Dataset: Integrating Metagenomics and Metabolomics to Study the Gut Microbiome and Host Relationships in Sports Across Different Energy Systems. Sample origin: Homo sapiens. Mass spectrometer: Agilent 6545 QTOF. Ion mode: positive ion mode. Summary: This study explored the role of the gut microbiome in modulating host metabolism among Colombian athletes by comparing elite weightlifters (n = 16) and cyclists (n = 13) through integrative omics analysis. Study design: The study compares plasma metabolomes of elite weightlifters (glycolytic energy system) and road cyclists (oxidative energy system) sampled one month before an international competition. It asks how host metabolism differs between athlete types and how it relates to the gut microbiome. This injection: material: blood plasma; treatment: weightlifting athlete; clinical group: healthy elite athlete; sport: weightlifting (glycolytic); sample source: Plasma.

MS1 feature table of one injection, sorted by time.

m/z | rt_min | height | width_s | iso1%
850.547 | 13.86 | 1.2e3 | 49 | -
944.468 | 13.86 | 1.2e3 | 5 | -
507.367 | 13.88 | 7.8e3 | 9 | -
507.273 | 13.88 | 5.8e3 | 5 | -
133.101 | 13.88 | 5.8e3 | 7 | -
523.246 | 13.88 | 5.6e3 | 5 | 36
508.276 | 13.88 | 3.5e3 | 5 | -
389.343 | 13.88 | 2.1e3 | 10 | -
492.364 | 13.88 | 1.6e3 | 8 | -
887.505 | 13.88 | 1.4e3 | 22 | -
617.476 | 13.88 | 1.3e3 | 43 | -
300.290 | 13.90 | 8.6e3 | 5 | -
485.323 | 13.90 | 3.3e3 | 6 | -
467.373 | 13.90 | 2.7e3 | 6 | -
902.484 | 13.90 | 1.7e3 | 30 | -
725.557 | 13.90 | 1.6e3 | 21 | -
338.377 | 13.90 | 1.5e3 | 53 | -
530.350 | 13.90 | 1.3e3 | 4 | -
865.526 | 13.90 | 1.3e3 | 10 | -
889.528 | 13.91 | 2.3e3 | 79 | -
483.369 | 13.91 | 2.1e3 | 4 | -
429.336 | 13.91 | 2.0e3 | 19 | -
295.228 | 13.91 | 2.0e3 | 5 | -
93.956 | 13.91 | 1.8e3 | 65 | -
750.502 | 13.91 | 1.7e3 | 10 | 54
485.355 | 13.91 | 1.7e3 | 11 | -
922.461 | 13.91 | 1.5e3 | 43 | -
716.522 | 13.91 | 1.5e3 | 44 | -
579.499 | 13.91 | 1.4e3 | 25 | -
519.405 | 13.91 | 1.4e3 | 7 | -
924.486 | 13.91 | 1.3e3 | 15 | -
520.338 | 13.91 | 1.3e3 | 24 | -
531.367 | 13.93 | 3.6e3 | 6 | -
249.184 | 13.93 | 2.4e3 | 9 | -
779.541 | 13.93 | 1.8e3 | 22 | -
521.420 | 13.93 | 1.8e3 | 5 | -
909.511 | 13.93 | 1.7e3 | 44 | -
473.363 | 13.93 | 1.7e3 | 5 | -
271.319 | 13.93 | 1.7e3 | 25 | -
896.452 | 13.93 | 1.6e3 | 40 | -
461.326 | 13.93 | 1.5e3 | 6 | -
815.692 | 13.93 | 1.4e3 | 29 | -
732.607 | 13.95 | 3.2e3 | 13 | -
273.185 | 13.95 | 2.9e3 | 10 | -
717.556 | 13.95 | 2.2e3 | 34 | -
904.479 | 13.96 | 7.3e3 | 46 | 67
479.372 | 13.96 | 4.3e3 | 4 | 41
536.406 | 13.96 | 3.4e3 | 6 | 45
463.342 | 13.96 | 2.6e3 | 10 | -
502.330 | 13.96 | 2.5e3 | 45 | -
883.498 | 13.96 | 2.4e3 | 26 | -
773.624 | 13.96 | 2.0e3 | 19 | -
864.485 | 13.96 | 1.7e3 | 25 | 85
754.571 | 13.96 | 1.6e3 | 13 | -
890.527 | 13.96 | 1.3e3 | 26 | -
742.625 | 13.96 | 1.2e3 | 9 | -
920.454 | 13.98 | 2.9e3 | 39 | -
706.474 | 13.98 | 2.6e3 | 8 | -
491.373 | 13.98 | 1.7e3 | 15 | -
858.496 | 13.98 | 1.7e3 | 28 | -
815.632 | 13.98 | 1.5e3 | 28 | -
820.584 | 13.98 | 1.5e3 | 31 | -
165.054 | 13.98 | 1.3e3 | 8 | -
533.383 | 13.98 | 1.3e3 | 15 | -
880.479 | 14.00 | 4.4e3 | 40 | 59
319.299 | 14.00 | 1.5e3 | 5 | -
628.375 | 14.00 | 1.4e3 | 8 | -
428.337 | 14.01 | 3.2e3 | 4 | -
429.339 | 14.01 | 2.4e3 | 5 | -
501.394 | 14.01 | 2.1e3 | 6 | -
74.938 | 14.01 | 1.8e3 | 60 | -
888.520 | 14.01 | 1.4e3 | 31 | -
584.487 | 14.01 | 1.3e3 | 5 | -
283.264 | 14.03 | 1.7e3 | 28 | -
102.955 | 14.03 | 1.7e3 | 15 | -
77.039 | 14.05 | 7.8e3 | 5 | -
194.118 | 14.05 | 4.6e3 | 23 | -
117.070 | 14.05 | 3.6e3 | 6 | -
255.175 | 14.05 | 3.3e3 | 4 | -
115.075 | 14.05 | 3.3e3 | 6 | -
221.118 | 14.05 | 3.1e3 | 5 | -
650.439 | 14.05 | 1.5e3 | 8 | -
95.049 | 14.05 | 1.4e3 | 5 | -
702.559 | 14.05 | 1.3e3 | 9 | -
169.086 | 14.06 | 8.1e3 | 4 | -
107.086 | 14.06 | 8.0e3 | 6 | -
587.215 | 14.06 | 6.4e3 | 4 | 36
81.070 | 14.06 | 6.0e3 | 5 | -
141.091 | 14.06 | 5.9e3 | 4 | -
87.081 | 14.06 | 5.8e3 | 4 | -
85.028 | 14.06 | 5.6e3 | 4 | -
251.128 | 14.06 | 5.2e3 | 7 | -
69.070 | 14.06 | 5.2e3 | 5 | -
135.080 | 14.06 | 5.2e3 | 4 | -
99.081 | 14.06 | 5.1e3 | 5 | -
103.039 | 14.06 | 4.9e3 | 4 | -
57.070 | 14.06 | 4.7e3 | 6 | -
333.170 | 14.06 | 4.6e3 | 4 | -
123.080 | 14.06 | 4.5e3 | 5 | -
187.097 | 14.06 | 4.2e3 | 4 | -
247.133 | 14.06 | 4.2e3 | 4 | -
217.159 | 14.06 | 4.1e3 | 4 | -
95.086 | 14.06 | 4.1e3 | 5 | -
69.034 | 14.06 | 4.0e3 | 4 | -
117.055 | 14.06 | 4.0e3 | 4 | -
134.127 | 14.06 | 4.0e3 | 4 | -
120.057 | 14.06 | 3.9e3 | 4 | -
625.397 | 14.06 | 3.9e3 | 5 | -
99.044 | 14.06 | 3.9e3 | 4 | -
57.034 | 14.06 | 3.6e3 | 4 | -
544.363 | 14.06 | 3.4e3 | 4 | -
83.086 | 14.06 | 3.4e3 | 4 | -
97.065 | 14.06 | 3.2e3 | 4 | -
55.055 | 14.06 | 2.8e3 | 5 | -
102.091 | 14.06 | 2.8e3 | 7 | -
93.070 | 14.06 | 2.7e3 | 6 | -
150.112 | 14.06 | 2.6e3 | 8 | -
143.107 | 14.06 | 2.6e3 | 4 | -
543.343 | 14.06 | 2.5e3 | 4 | -
662.448 | 14.06 | 2.4e3 | 11 | -
117.091 | 14.06 | 2.4e3 | 6 | -
73.029 | 14.06 | 2.3e3 | 5 | -
131.086 | 14.06 | 2.1e3 | 6 | -
67.055 | 14.06 | 1.8e3 | 4 | -
572.359 | 14.06 | 1.7e3 | 4 | -
165.092 | 14.06 | 1.4e3 | 7 | -
141.114 | 14.08 | 1.8e3 | 16 | -
222.113 | 14.09 | 2.0e3 | 10 | -
483.368 | 14.09 | 1.4e3 | 4 | -
281.051 | 14.11 | 8.5e3 | 5 | -
297.082 | 14.11 | 6.6e3 | 5 | -
702.538 | 14.11 | 3.2e3 | 11 | -
618.421 | 14.11 | 2.6e3 | 9 | -
98.972 | 14.11 | 1.9e3 | 146 | -
659.514 | 14.11 | 1.7e3 | 8 | -
429.336 | 14.11 | 1.6e3 | 8 | -
449.363 | 14.13 | 6.0e3 | 6 | 48
746.569 | 14.13 | 4.8e3 | 58 | -
508.370 | 14.13 | 4.2e3 | 4 | -
431.353 | 14.13 | 3.4e3 | 6 | -
415.322 | 14.13 | 2.8e3 | 10 | -
468.380 | 14.13 | 2.0e3 | 6 | -
299.259 | 14.13 | 1.9e3 | 4 | -
448.350 | 14.13 | 1.8e3 | 33 | -
718.571 | 14.13 | 1.6e3 | 54 | -
923.492 | 14.13 | 1.3e3 | 10 | -
281.248 | 14.14 | 7.8e3 | 5 | 21
798.596 | 14.14 | 1.9e3 | 42 | -
585.375 | 14.14 | 1.2e3 | 37 | -
479.334 | 14.16 | 1.8e3 | 55 | -
865.493 | 14.16 | 1.5e3 | 11 | -
121.064 | 14.18 | 4.6e3 | 14 | -
344.262 | 14.18 | 4.1e3 | 6 | -
574.395 | 14.18 | 2.1e3 | 13 | -
788.552 | 14.18 | 1.7e3 | 8 | -
774.635 | 14.18 | 1.5e3 | 15 | -
433.333 | 14.18 | 1.4e3 | 6 | -
309.203 | 14.18 | 1.4e3 | 9 | -
812.553 | 14.18 | 1.4e3 | 8 | -
465.357 | 14.19 | 6.7e3 | 5 | 38
371.102 | 14.19 | 6.2e3 | 10 | -
445.120 | 14.19 | 4.7e3 | 6 | -
251.047 | 14.19 | 4.4e3 | 5 | -
658.510 | 14.19 | 4.2e3 | 9 | -
207.033 | 14.19 | 4.0e3 | 8 | -
425.363 | 14.19 | 3.4e3 | 7 | -
429.090 | 14.19 | 2.4e3 | 8 | -
473.324 | 14.19 | 2.3e3 | 5 | -
383.205 | 14.19 | 1.8e3 | 38 | -
437.346 | 14.19 | 1.4e3 | 7 | -
288.254 | 14.19 | 1.4e3 | 10 | -
335.295 | 14.21 | 9.0e3 | 7 | 20
279.232 | 14.21 | 8.7e3 | 5 | -
297.083 | 14.21 | 7.8e3 | 4 | -
374.304 | 14.21 | 7.4e3 | 6 | 34
225.043 | 14.21 | 5.4e3 | 4 | -
149.045 | 14.21 | 3.6e3 | 6 | -
355.071 | 14.21 | 3.5e3 | 5 | -
575.394 | 14.21 | 2.9e3 | 6 | -
991.556 | 14.21 | 2.1e3 | 5 | -
352.357 | 14.21 | 2.0e3 | 10 | -
986.603 | 14.21 | 1.9e3 | 5 | -
277.216 | 14.21 | 1.9e3 | 8 | -
161.096 | 14.21 | 1.4e3 | 11 | -
312.363 | 14.21 | 1.2e3 | 8 | -
821.623 | 14.21 | 1.2e3 | 8 | -
445.368 | 14.21 | 1.2e3 | 5 | -
541.388 | 14.23 | 5.2e3 | 5 | -
134.104 | 14.23 | 3.5e3 | 4 | -
519.405 | 14.23 | 3.3e3 | 5 | -
485.351 | 14.23 | 3.3e3 | 11 | -
307.301 | 14.23 | 1.5e3 | 4 | -
724.526 | 14.23 | 1.5e3 | 20 | -
122.054 | 14.23 | 1.4e3 | 39 | -
614.485 | 14.24 | 4.4e3 | 10 | 56
864.516 | 14.24 | 1.5e3 | 41 | -
249.185 | 14.24 | 1.4e3 | 8 | -
400.250 | 14.26 | 5.6e3 | 4 | -
531.366 | 14.26 | 3.4e3 | 12 | -
557.382 | 14.26 | 3.3e3 | 5 | -
